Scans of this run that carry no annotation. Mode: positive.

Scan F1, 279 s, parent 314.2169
Tall:
159.067, 314.212
Medium:
158.060, 160.074, 162.057, 172.077, 175.064, 184.077, 188.070, 198.090

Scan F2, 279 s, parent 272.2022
Tall:
159.069, 272.201
Medium:
172.079, 175.063, 184.075, 185.084, 270.186
Short:
160.079, 162.056, 173.087

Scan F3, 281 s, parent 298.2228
Tall:
159.070, 298.220
Medium:
172.078, 173.082
Short:
145.055, 158.062, 160.074, 184.077, 186.092, 198.093

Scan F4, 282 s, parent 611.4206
Tall:
298.219, 314.211
Medium:
115.007, 299.220, 310.173, 314.347, 315.208, 319.150, 379.166, 583.255

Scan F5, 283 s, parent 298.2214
Tall:
159.069, 298.220
Medium:
172.078, 184.077, 296.205
Short:
160.074, 173.085, 185.082, 198.091, 210.092

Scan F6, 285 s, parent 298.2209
Tall:
159.070, 172.076, 298.218
Medium:
160.075, 173.081, 184.076, 185.084, 186.095, 296.202
Short:
183.069

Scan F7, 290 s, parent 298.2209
Tall:
159.068, 298.218
Medium:
172.077, 184.077, 185.083, 186.092
Short:
160.072, 168.083, 173.082, 198.089

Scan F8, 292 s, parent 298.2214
Tall:
159.070, 184.077, 298.218
Medium:
172.077, 185.085, 296.200
Short:
160.077, 168.081, 186.089, 210.093

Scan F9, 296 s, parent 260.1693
Tall:
175.065
Medium:
146.056, 147.069, 188.068, 189.079, 258.150
Short:
105.047, 166.073, 177.077, 186.059

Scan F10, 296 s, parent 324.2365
Tall:
172.077, 184.076, 198.089, 324.233
Medium:
159.068, 160.082, 173.082, 185.083, 199.098, 223.894

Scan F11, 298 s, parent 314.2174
Tall:
159.070, 175.064, 312.233, 314.213
Medium:
146.062, 172.077, 184.076, 188.072
Short:
186.088, 198.091

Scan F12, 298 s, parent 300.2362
Tall:
298.217, 300.233
Medium:
159.069, 172.078, 184.076, 185.083
Short:
160.074, 168.080, 186.090, 198.091

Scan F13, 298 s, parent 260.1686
Tall:
175.063, 260.168
Medium:
147.068, 159.068, 167.077, 172.072, 176.066
Short:
131.048, 134.049, 189.076

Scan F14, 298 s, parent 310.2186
Tall:
159.071, 172.076, 175.065, 186.091, 310.221
Medium:
160.076, 184.080, 185.084, 188.072, 198.098

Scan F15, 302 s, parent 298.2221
Tall:
159.069, 184.077, 298.219
Medium:
172.077, 185.083, 186.091
Short:
160.076, 168.080, 173.083, 198.092

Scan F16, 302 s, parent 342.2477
Tall:
159.070, 175.063, 184.087, 186.054, 340.226
Medium:
158.061, 172.079, 173.078, 198.098, 239.129

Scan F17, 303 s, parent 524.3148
Tall:
211.129, 357.186, 381.260
Medium:
153.132, 204.029, 227.101, 289.132, 317.137, 397.272, 426.228

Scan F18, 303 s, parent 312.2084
Tall:
175.064, 188.070
Medium:
146.062, 147.068, 172.072, 174.059, 176.070, 186.065, 200.075, 263.124

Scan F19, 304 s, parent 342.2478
Tall:
159.070, 342.246
Medium:
158.059, 172.076, 173.085, 188.068, 198.088, 200.102, 244.136, 340.229

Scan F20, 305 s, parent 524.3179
Tall:
211.136, 357.189, 381.261
Medium:
171.139, 172.141, 187.062, 193.117, 382.259, 385.932, 399.168

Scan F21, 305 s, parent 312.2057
Tall:
146.059, 174.058, 175.065, 188.070, 189.080
Medium:
147.069, 159.068, 162.052, 186.088, 199.059

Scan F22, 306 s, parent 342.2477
Tall:
159.068, 342.243
Medium:
158.063, 160.074, 162.050, 172.076, 174.053, 198.094, 324.233, 340.228

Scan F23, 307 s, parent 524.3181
Tall:
211.132, 357.194, 381.262
Medium:
83.047, 143.006, 171.140, 187.061, 293.200, 305.132, 415.246

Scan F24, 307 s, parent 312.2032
Tall:
175.064
Medium:
130.064, 146.060, 154.067, 159.068, 186.056, 188.079, 189.073, 227.100, 312.206

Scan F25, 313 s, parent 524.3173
Tall:
211.132, 357.188, 381.259
Medium:
135.114, 153.133, 171.143, 187.060, 382.268, 411.203
Short:
286.184

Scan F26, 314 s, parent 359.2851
Tall:
135.119, 153.127
Medium:
93.070, 97.066, 107.087, 108.093, 109.103, 111.121, 171.147
Short:
79.053

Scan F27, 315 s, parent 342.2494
Tall:
342.245
Medium:
130.064, 159.069, 172.077, 324.234
Short:
162.053, 175.068, 176.072, 186.096, 188.075

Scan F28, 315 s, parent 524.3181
Tall:
211.133, 357.193, 381.266
Medium:
169.048, 171.140, 227.092, 245.039, 358.198, 366.132
Short:
153.124

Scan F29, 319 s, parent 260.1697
Tall:
175.066
Medium:
144.045, 146.061, 147.067, 160.074, 161.092, 176.072, 177.069, 188.071, 189.081

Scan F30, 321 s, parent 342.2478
Tall:
342.244
Medium:
159.068, 170.098, 172.076, 174.057, 175.058, 188.073, 189.081, 212.104, 340.259

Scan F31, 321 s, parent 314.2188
Tall:
172.087, 175.060, 186.053, 188.069
Medium:
146.061, 174.061, 202.086, 216.104, 296.337, 312.206

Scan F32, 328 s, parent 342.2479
Tall:
342.243
Medium:
158.059, 175.066, 176.074, 186.064, 198.101, 200.106, 340.262
Short:
171.064, 188.072

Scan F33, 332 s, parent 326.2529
Tall:
154.994, 159.068, 172.073, 184.074, 185.086, 190.029, 213.135, 220.067, 245.108, 271.108

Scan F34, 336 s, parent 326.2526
Tall:
326.248
Medium:
172.078, 184.074, 185.085
Short:
159.067, 186.090, 200.102, 228.139, 271.146, 273.139

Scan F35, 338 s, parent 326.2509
Tall:
326.249
Medium:
159.066, 173.077, 184.077, 185.082, 186.093
Short:
190.038, 242.156, 245.101, 299.907

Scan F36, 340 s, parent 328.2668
Tall:
158.064, 161.133, 172.076, 179.025, 184.077, 203.030, 326.242, 326.376
Medium:
186.095, 193.037

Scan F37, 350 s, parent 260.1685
Tall:
175.065, 260.168
Medium:
146.060, 147.069, 159.068, 176.077, 188.074
Short:
172.082, 201.099, 258.153

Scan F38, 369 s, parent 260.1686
Tall:
175.062, 260.166
Medium:
146.064, 147.075, 148.074, 159.077, 161.133, 162.049, 174.051, 258.198

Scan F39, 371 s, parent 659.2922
Tall:
495.270, 659.290
Medium:
383.133, 439.204, 551.334, 607.391
Short:
337.034, 344.187, 391.148, 608.398

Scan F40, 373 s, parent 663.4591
Tall:
383.141, 439.204, 495.265, 551.331
Medium:
327.079, 440.206, 496.271, 552.327, 607.386, 608.387

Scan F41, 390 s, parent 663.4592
Tall:
383.141, 439.203, 495.267, 551.331
Medium:
327.082, 440.204, 496.269, 552.337, 607.395, 608.396

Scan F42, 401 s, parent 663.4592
Tall:
383.142, 439.203, 495.266, 551.328
Medium:
327.079, 440.209, 496.270, 552.333, 607.389, 608.394

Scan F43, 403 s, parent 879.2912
Tall:
471.106, 473.102
Medium:
116.055, 172.118, 217.106, 472.108
Short:
286.037, 288.031, 474.108

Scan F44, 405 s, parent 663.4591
Tall:
439.204, 495.268, 551.329
Medium:
383.143, 440.206, 496.269, 552.333, 607.394, 608.396
Short:
327.083

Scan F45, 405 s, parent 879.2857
Tall:
217.106, 471.111, 473.102
Medium:
116.055, 172.114, 472.107, 474.108
Short:
90.977, 218.111, 288.028

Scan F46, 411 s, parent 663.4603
Tall:
383.141, 439.201, 495.265, 551.328
Medium:
327.079, 440.208, 496.267, 552.328, 607.388, 608.391

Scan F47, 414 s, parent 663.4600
Tall:
439.203, 495.266, 551.330
Medium:
327.081, 383.141, 440.207, 496.269, 552.333, 607.390, 608.393

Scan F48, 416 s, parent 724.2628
Tall:
685.440
Medium:
683.236, 686.447
Short:
684.240, 685.235

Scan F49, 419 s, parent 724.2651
Tall:
685.436
Medium:
683.231, 686.440
Short:
667.192, 684.237, 685.229

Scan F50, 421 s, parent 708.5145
Tall:
495.262, 551.326, 607.383, 663.451
Medium:
439.197, 496.272, 511.178, 552.324, 600.886, 664.466

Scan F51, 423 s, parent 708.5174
Tall:
439.200, 495.264, 496.272, 551.332, 607.391, 608.392, 663.448
Medium:
383.137, 552.331, 664.454

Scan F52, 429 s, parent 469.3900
Tall:
469.385
Medium:
172.118, 368.341
Short:
116.051, 228.129, 254.032, 288.189, 289.283, 440.372, 445.322

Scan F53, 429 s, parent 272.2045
Tall:
272.203
Medium:
159.073, 172.077, 173.083, 184.073, 270.182
Short:
146.055, 160.082, 175.061, 189.072

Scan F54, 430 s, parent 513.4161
Tall:
513.415
Short:
116.054, 156.952, 159.075, 257.150, 258.149, 258.870, 260.165, 475.296, 511.394

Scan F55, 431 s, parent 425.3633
Tall:
425.358
Medium:
423.322
Short:
173.128, 286.189, 297.217, 325.177, 347.004, 415.269

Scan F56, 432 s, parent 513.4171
Tall:
116.054, 172.118, 174.110, 175.071, 180.142, 231.123, 259.156, 270.022, 416.217, 471.103

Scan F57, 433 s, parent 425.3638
Tall:
425.360
Medium:
423.323
Short:
231.055, 240.243, 306.934, 344.243, 392.279, 408.264, 422.366

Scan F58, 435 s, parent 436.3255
Tall:
351.217, 380.256, 420.287
Medium:
302.139, 352.188, 379.295, 381.260, 406.274, 422.299, 426.884

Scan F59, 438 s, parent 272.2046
Tall:
159.072, 172.080, 184.076, 270.186
Medium:
156.082, 160.068, 173.074, 175.063, 185.087, 202.058

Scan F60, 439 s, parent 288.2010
Tall:
186.059, 286.185, 288.200
Medium:
175.065, 188.076
Short:
146.064, 159.071, 162.056, 275.139, 283.116

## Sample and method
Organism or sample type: Pseudomonas aeruginosa
Instrument: microTOF LC
Study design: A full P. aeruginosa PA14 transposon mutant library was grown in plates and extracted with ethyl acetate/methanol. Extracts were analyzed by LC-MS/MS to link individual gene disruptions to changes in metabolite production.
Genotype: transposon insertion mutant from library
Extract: ethyl acetate/methanol
Strain: PA14
Project: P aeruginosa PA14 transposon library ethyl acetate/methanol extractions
